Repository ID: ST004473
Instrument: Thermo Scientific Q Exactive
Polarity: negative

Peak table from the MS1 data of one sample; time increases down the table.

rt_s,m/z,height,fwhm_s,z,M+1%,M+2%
677,136.892,1.3e5,23,-,-,-
677,145.051,1.1e5,24,-,-,-
679,116.111,4.1e5,16,-,-,-
679,135.895,4.4e4,33,-,-,-
680,195.906,7.2e4,11,-,-,-
680,115.007,4.7e4,35,-,-,-
681,236.953,8.1e4,9,-,-,-
683,114.992,4.8e4,17,-,-,-
684,131.045,3.6e5,6,-,-,-
684,130.134,1.6e5,10,-,-,-
684,283.998,6.1e4,8,-,-,-
684,101.013,4.4e4,18,-,-,-
684,96.960,4.3e4,7,-,-,-
686,251.048,1.1e5,41,-,-,-
686,140.963,8.0e4,7,-,-,-
687,112.052,4.1e5,11,-,-,-
687,269.059,9.1e4,24,-,-,-
687,116.080,6.0e4,8,-,-,-
687,381.107,4.5e4,13,-,-,-
688,359.125,3.7e5,21,1,20,-
688,156.027,2.9e5,11,-,-,-
688,207.058,2.5e5,38,-,-,-
688,76.039,2.3e5,7,-,-,-
688,250.076,1.6e5,24,-,-,-
688,234.981,7.8e4,362,-,-,-
688,283.053,4.4e4,21,-,-,-
690,220.948,1.7e5,22,-,-,-
690,130.040,1.4e5,35,-,-,-
690,475.134,1.3e5,21,-,-,-
690,461.149,6.1e4,14,-,-,-
690,222.944,4.8e4,22,-,-,-
690,517.181,4.5e4,8,-,-,-
690,116.888,4.5e4,22,-,-,-
690,259.077,3.9e4,10,-,-,-
691,145.030,3.6e5,34,-,-,-
691,116.032,2.4e5,15,-,-,-
691,158.034,1.6e5,41,-,-,-
691,265.148,9.5e4,10,-,-,-
691,365.147,8.0e4,21,-,-,-
691,287.090,5.8e4,10,-,-,-
691,377.916,5.6e4,32,-,-,-
691,545.209,5.5e4,13,-,-,-
691,128.005,4.5e4,13,-,-,-
691,87.020,4.4e4,11,-,-,-
693,148.044,2.7e5,45,-,-,-
693,158.939,1.9e5,28,-,-,-
693,185.154,1.3e5,42,-,-,-
693,156.067,8.2e4,18,-,-,-
693,334.128,6.8e4,29,-,-,-
693,225.054,6.2e4,15,-,-,-
693,316.122,6.0e4,25,-,-,-
693,301.152,6.0e4,15,-,-,-
693,246.065,5.2e4,6,-,-,-
693,118.933,4.8e4,8,-,-,-
693,343.066,4.5e4,25,-,-,-
693,219.046,4.3e4,19,-,-,-
693,73.048,4.1e4,13,-,-,-
694,145.003,9.1e4,21,-,-,-
694,248.196,7.8e4,38,-,-,-
694,397.156,6.7e4,15,-,-,-
694,232.013,6.1e4,6,-,-,-
694,543.192,5.2e4,11,-,-,-
695,167.135,2.6e5,11,-,-,-
695,123.005,2.5e5,14,-,-,-
695,371.389,2.5e5,17,-,-,-
695,370.934,2.1e5,14,-,-,-
695,357.109,1.9e5,18,1,35,-
695,185.104,1.6e5,18,-,-,-
695,221.159,1.5e5,17,-,-,-
695,183.994,1.5e5,14,-,-,-
695,148.998,1.4e5,14,-,-,-
695,220.949,1.4e5,15,-,-,-
695,149.114,1.1e5,17,-,-,-
695,184.154,1.1e5,14,-,-,-
695,343.075,1.1e5,20,-,-,-
695,210.076,9.2e4,19,-,-,-
695,218.006,7.1e4,17,-,-,-
695,350.155,6.4e4,15,-,-,-
695,275.108,6.2e4,14,-,-,-
695,89.992,5.8e4,15,-,-,-
695,89.016,5.4e4,22,-,-,-
695,116.973,5.2e4,13,-,-,-
695,195.051,4.9e4,31,-,-,-
697,118.082,4.3e5,18,-,-,-
697,118.001,3.7e5,14,-,-,-
697,564.234,3.5e5,29,-,-,-
697,110.045,2.7e5,11,-,-,-
697,205.051,2.5e5,31,-,-,-
697,166.998,2.2e5,14,-,-,-
697,105.004,2.1e5,18,-,-,-
697,378.913,2.0e5,22,-,-,-
697,76.028,1.6e5,19,-,-,-
697,433.160,1.4e5,18,-,-,-
697,311.169,1.0e5,36,-,-,-
697,165.059,8.2e4,21,-,-,-
697,136.024,8.0e4,24,-,-,-
697,86.024,7.1e4,8,-,-,-
697,116.034,7.0e4,21,-,-,-
697,71.032,5.9e4,11,-,-,-
697,134.036,5.6e4,8,-,-,-
697,307.113,5.0e4,14,-,-,-
698,222.047,4.0e5,29,-,-,-
698,179.038,3.6e5,21,-,-,-
698,309.132,3.3e5,21,-,-,-
698,104.062,2.7e5,18,-,-,-
698,77.015,2.5e5,28,-,-,-
698,223.057,1.9e5,24,-,-,-
698,430.178,1.7e5,17,-,-,-
698,228.082,1.3e5,15,-,-,-
698,71.014,1.2e5,100,-,-,-
698,367.154,1.2e5,19,-,-,-
698,230.078,1.1e5,11,-,-,-
698,325.185,9.3e4,38,-,-,-
698,116.026,8.1e4,17,-,-,-
698,136.102,8.1e4,18,-,-,-
698,93.039,7.4e4,14,-,-,-
698,95.976,7.1e4,18,-,-,-
698,207.031,6.7e4,10,-,-,-
698,143.035,6.4e4,10,-,-,-
700,102.046,3.0e5,24,-,-,-
700,120.057,2.9e5,21,-,-,-
700,88.040,2.5e5,18,-,-,-
700,86.051,1.5e5,19,-,-,-
700,413.116,8.9e4,19,-,-,-
700,163.040,7.9e4,7,-,-,-
700,372.160,7.5e4,14,-,-,-
700,244.216,6.0e4,18,-,-,-
700,266.076,6.0e4,31,-,-,-
700,308.129,5.8e4,15,-,-,-
700,121.042,5.6e4,6,-,-,-
701,186.080,4.2e5,21,-,-,-
701,135.048,4.1e5,21,-,-,-
701,369.153,3.0e5,21,-,-,-
701,316.171,2.7e5,22,-,-,-
701,371.386,2.3e5,18,-,-,-
701,120.045,2.1e5,21,-,-,-
701,239.078,1.5e5,22,-,-,-
701,278.118,1.5e5,19,-,-,-
701,130.041,1.5e5,17,-,-,-
701,373.126,1.3e5,25,-,-,-
701,365.140,1.0e5,22,-,-,-
701,619.244,9.9e4,11,-,-,-
701,287.090,6.1e4,13,-,-,-
702,229.066,4.3e5,17,-,-,-
702,564.225,3.9e5,29,-,-,-
702,117.033,3.7e5,19,-,-,-
702,156.027,3.5e5,27,-,-,-
702,232.077,2.7e5,22,-,-,-
702,453.163,2.7e5,24,-,-,-
702,370.931,2.6e5,17,-,-,-
702,153.059,2.6e5,21,-,-,-
702,378.909,2.6e5,28,-,-,-
702,243.091,2.5e5,19,-,-,-
702,186.077,2.2e5,22,-,-,-
702,201.071,2.2e5,25,-,-,-
702,99.027,1.6e5,21,-,-,-
702,151.059,1.3e5,22,-,-,-
702,152.056,1.3e5,15,-,-,-
702,563.231,1.2e5,29,-,-,-
702,113.025,1.2e5,25,-,-,-
702,121.033,9.9e4,14,-,-,-
702,249.069,8.8e4,34,-,-,-
702,212.068,7.7e4,43,-,-,-
702,99.009,7.0e4,25,-,-,-
702,167.997,6.3e4,7,-,-,-
702,297.153,6.3e4,18,-,-,-
702,110.025,5.5e4,8,-,-,-
704,179.056,3.6e5,24,-,-,-
704,211.073,3.3e5,19,-,-,-
704,174.038,1.9e5,31,-,-,-
704,89.015,1.6e5,18,-,-,-
704,219.010,1.2e5,27,-,-,-
704,138.056,8.3e4,19,-,-,-
704,326.097,8.2e4,24,-,-,-
704,89.070,7.1e4,17,-,-,-
704,455.142,5.5e4,27,-,-,-
704,136.002,4.7e4,18,-,-,-
704,103.031,4.5e4,22,-,-,-
705,123.092,2.9e5,21,-,-,-
705,105.072,2.6e5,21,-,-,-
705,156.067,7.4e4,8,-,-,-
705,182.066,5.6e4,15,-,-,-
705,255.090,5.6e4,25,-,-,-
705,73.996,5.4e4,11,-,-,-
705,136.040,5.0e4,75,-,-,-
705,138.067,4.8e4,19,-,-,-
705,513.184,4.7e4,15,-,-,-
705,105.031,3.9e4,13,-,-,-
705,181.054,3.8e4,64,-,-,-
707,393.142,3.9e5,29,-,-,-
707,227.087,3.4e5,173,-,-,-
707,379.381,2.6e5,19,-,-,-
707,317.118,1.7e5,25,-,-,-
707,376.143,1.0e5,27,-,-,-
707,161.046,9.9e4,28,-,-,-
707,127.077,8.9e4,104,-,-,-
707,331.114,8.9e4,25,-,-,-
707,392.139,7.1e4,18,-,-,-
707,90.046,6.5e4,21,-,-,-
707,378.384,6.3e4,24,-,-,-
707,185.051,6.3e4,6,-,-,-
707,250.145,6.2e4,111,-,-,-
707,377.911,5.6e4,17,-,-,-
707,116.080,5.4e4,73,-,-,-
707,162.020,5.1e4,136,-,-,-
707,118.030,4.8e4,7,-,-,-
707,226.084,4.4e4,24,-,-,-
707,92.025,4.4e4,24,-,-,-
707,119.045,4.2e4,17,-,-,-
707,116.969,3.7e4,41,-,-,-
708,377.139,3.7e5,27,-,-,-
708,152.047,5.4e4,36,-,-,-
708,243.082,5.4e4,35,-,-,-
708,378.378,4.4e4,10,-,-,-
708,377.906,3.6e4,11,-,-,-
709,144.027,4.0e4,16,-,-,-
709,326.111,3.9e4,79,-,-,-
709,199.098,3.9e4,15,-,-,-
709,180.030,3.8e4,36,-,-,-
709,110.976,3.8e4,24,-,-,-
711,289.050,2.2e5,39,-,-,-
711,262.123,1.2e5,10,-,-,-
711,322.145,9.1e4,8,-,-,-
711,183.061,7.8e4,40,-,-,-
711,461.149,6.9e4,7,-,-,-
711,331.097,6.6e4,10,-,-,-
712,379.384,1.7e5,14,-,-,-
712,116.035,6.2e4,66,-,-,-
712,288.054,5.7e4,18,-,-,-
714,120.987,5.7e4,13,-,-,-
714,247.948,4.7e4,21,-,-,-
715,130.135,1.1e5,14,-,-,-
715,186.104,5.4e4,70,-,-,-
715,137.987,3.8e4,40,-,-,-
716,244.114,3.4e5,26,-,-,-
716,116.973,6.3e4,63,-,-,-
716,377.130,5.6e4,11,-,-,-
716,367.028,5.5e4,14,-,-,-
716,115.007,5.1e4,267,-,-,-
716,283.998,4.9e4,14,-,-,-
718,112.052,3.3e5,16,-,-,-
718,184.995,1.5e5,7,-,-,-
719,141.071,9.0e4,35,-,-,-
719,202.049,4.6e4,64,-,-,-
721,74.016,5.3e4,41,-,-,-
724,130.040,1.0e5,69,-,-,-
724,140.964,8.8e4,22,-,-,-
725,179.038,3.7e5,36,-,-,-
725,102.970,5.4e4,12,-,-,-
728,160.025,5.3e4,15,-,-,-
728,381.107,4.2e4,15,-,-,-
728,261.067,3.8e4,34,-,-,-
731,94.005,6.7e4,67,-,-,-
731,95.010,6.0e4,60,-,-,-
732,285.121,4.9e4,15,-,-,-
734,103.040,1.3e5,32,-,-,-
734,162.068,6.1e4,13,-,-,-
735,112.052,3.2e5,61,-,-,-
735,94.951,5.5e4,16,-,-,-
738,130.135,7.0e4,10,-,-,-
738,141.071,6.7e4,10,-,-,-
738,116.112,5.5e4,10,-,-,-
738,95.011,4.6e4,10,-,-,-
741,123.989,6.0e4,60,-,-,-
746,115.051,1.9e5,12,-,-,-
749,100.986,1.0e5,56,-,-,-
749,182.989,3.9e4,53,-,-,-
750,94.951,6.1e4,47,-,-,-
755,96.977,1.3e5,77,-,-,-
758,116.035,5.0e4,15,-,-,-
759,294.904,6.4e4,38,-,-,-
759,206.950,4.0e4,40,-,-,-
760,144.975,7.3e4,46,-,-,-
763,188.939,1.9e5,43,-,-,-
763,228.932,1.8e5,43,-,-,-
763,143.991,8.3e4,51,-,-,-
763,198.954,5.1e4,46,-,-,-
763,334.897,4.3e4,28,-,-,-
763,101.981,4.1e4,50,-,-,-
765,181.010,3.5e5,51,1,5,-
765,162.960,2.8e5,47,-,-,-
765,246.981,1.4e5,54,-,-,-
765,286.974,6.5e4,46,-,-,-
765,310.935,4.7e4,37,-,-,-
765,204.913,4.4e4,40,-,-,-
766,204.971,2.6e5,49,-,-,-
766,196.994,1.3e5,69,-,-,-
766,270.943,1.0e5,46,-,-,-
766,328.985,4.8e4,50,-,-,-
768,154.947,2.9e5,69,-,-,-
768,223.020,1.0e5,76,-,-,-
768,173.957,4.6e4,66,-,-,-
769,232.979,6.5e4,64,-,-,-
772,285.990,4.0e4,14,-,-,-
774,118.092,3.7e5,7,1,7,-
774,246.042,1.1e5,13,-,-,-
774,245.997,1.1e5,17,-,-,-
774,262.029,4.4e4,14,-,-,-
775,88.040,1.5e5,80,-,-,-
775,305.079,1.3e5,13,-,-,-
775,141.071,8.9e4,9,-,-,-
775,130.135,8.8e4,9,-,-,-
775,116.112,6.2e4,9,-,-,-
775,327.061,5.2e4,13,-,-,-
775,249.016,5.1e4,13,-,-,-
775,95.010,4.3e4,16,-,-,-
775,100.040,3.9e4,16,-,-,-
775,125.097,3.8e4,315,-,-,-
776,272.109,2.5e5,11,-,-,-
776,222.036,2.3e5,14,-,-,-
776,202.033,2.1e5,14,-,-,-
776,180.051,9.4e4,13,-,-,-
776,174.008,7.6e4,16,-,-,-
778,281.073,2.4e5,13,-,-,-
778,135.045,2.0e5,327,-,-,-
778,102.056,1.8e5,11,-,-,-
778,233.992,1.4e5,18,-,-,-
778,303.055,1.0e5,13,-,-,-
778,125.899,9.9e4,33,-,-,-
778,168.028,8.3e4,10,-,-,-
778,422.114,7.5e4,10,-,-,-
778,334.063,7.5e4,11,-,-,-
778,176.010,6.7e4,10,-,-,-
778,236.971,6.1e4,79,-,-,-
778,350.122,5.0e4,11,-,-,-
778,309.068,5.0e4,7,-,-,-
778,295.025,4.0e4,13,-,-,-
778,275.056,3.8e4,10,-,-,-
779,292.017,3.4e5,13,-,-,-
779,158.043,3.3e5,16,-,-,-
779,294.013,1.6e5,18,-,-,-
779,125.900,1.5e5,39,-,-,-
779,293.029,1.0e5,13,-,-,-
779,140.964,9.7e4,14,-,-,-
779,130.040,9.7e4,14,-,-,-
779,400.132,9.3e4,10,-,-,-
779,353.050,8.5e4,13,-,-,-
779,114.936,8.0e4,229,-,-,-
779,278.001,7.7e4,14,-,-,-
779,282.057,7.6e4,14,-,-,-
779,140.033,7.5e4,14,-,-,-
779,303.131,7.3e4,13,-,-,-
779,89.926,6.6e4,16,-,-,-
779,296.009,6.6e4,14,-,-,-
779,235.987,6.0e4,14,-,-,-
779,276.040,5.0e4,16,-,-,-
779,127.897,4.9e4,40,-,-,-
779,287.086,4.6e4,7,-,-,-
779,363.077,4.6e4,11,-,-,-
781,123.902,3.3e5,39,-,-,-
781,220.062,5.0e4,7,-,-,-
782,462.115,2.5e5,6,-,-,-
782,197.568,1.8e5,7,-,-,-
782,242.098,1.3e5,23,-,-,-
782,175.061,4.4e4,16,-,-,-
782,300.002,4.3e4,11,-,-,-
782,235.974,3.8e4,27,-,-,-
784,147.030,9.3e4,13,-,-,-
784,216.019,6.7e4,14,-,-,-
784,130.051,4.4e4,94,-,-,-
785,192.911,3.6e5,8,-,-,-
785,285.002,2.3e5,8,-,-,-
785,196.903,1.6e5,7,-,-,-
785,259.982,1.4e5,4,-,-,-
785,314.931,5.7e4,7,-,-,-
785,205.072,5.3e4,17,-,-,-
786,118.091,2.4e5,7,-,-,-
786,234.976,1.7e5,117,-,-,-
786,127.015,1.3e5,184,-,-,-
786,98.987,8.5e4,8,-,-,-
786,173.082,5.8e4,91,-,-,-
786,338.855,5.6e4,8,-,-,-
786,128.072,5.5e4,69,-,-,-
786,112.040,4.8e4,17,-,-,-
788,314.877,2.5e5,8,-,-,-
788,261.835,2.5e5,6,-,-,-
788,176.917,2.1e5,6,-,-,-
788,118.093,1.8e5,8,-,-,-
788,257.845,1.6e5,6,-,-,-
788,98.924,1.2e5,7,-,-,-
788,528.950,9.6e4,7,-,-,-
788,180.883,9.3e4,6,-,-,-
788,175.937,9.2e4,8,-,-,-
788,330.842,7.2e4,6,-,-,-
788,409.001,7.1e4,7,-,-,-
788,116.970,5.2e4,27,-,-,-
788,100.004,5.2e4,88,-,-,-
788,100.960,5.1e4,6,-,-,-
788,271.938,5.0e4,6,-,-,-
788,120.938,4.4e4,11,-,-,-
788,218.914,4.0e4,6,-,-,-
789,260.840,3.7e5,6,-,-,-
789,218.905,2.1e5,8,-,-,-
789,492.879,1.4e5,8,-,-,-
789,132.900,1.0e5,16,-,-,-
789,95.952,9.5e4,10,-,-,-
789,203.023,8.5e4,79,-,-,-
789,198.881,7.8e4,6,-,-,-
789,232.883,7.6e4,8,-,-,-
789,137.892,7.0e4,16,-,-,-
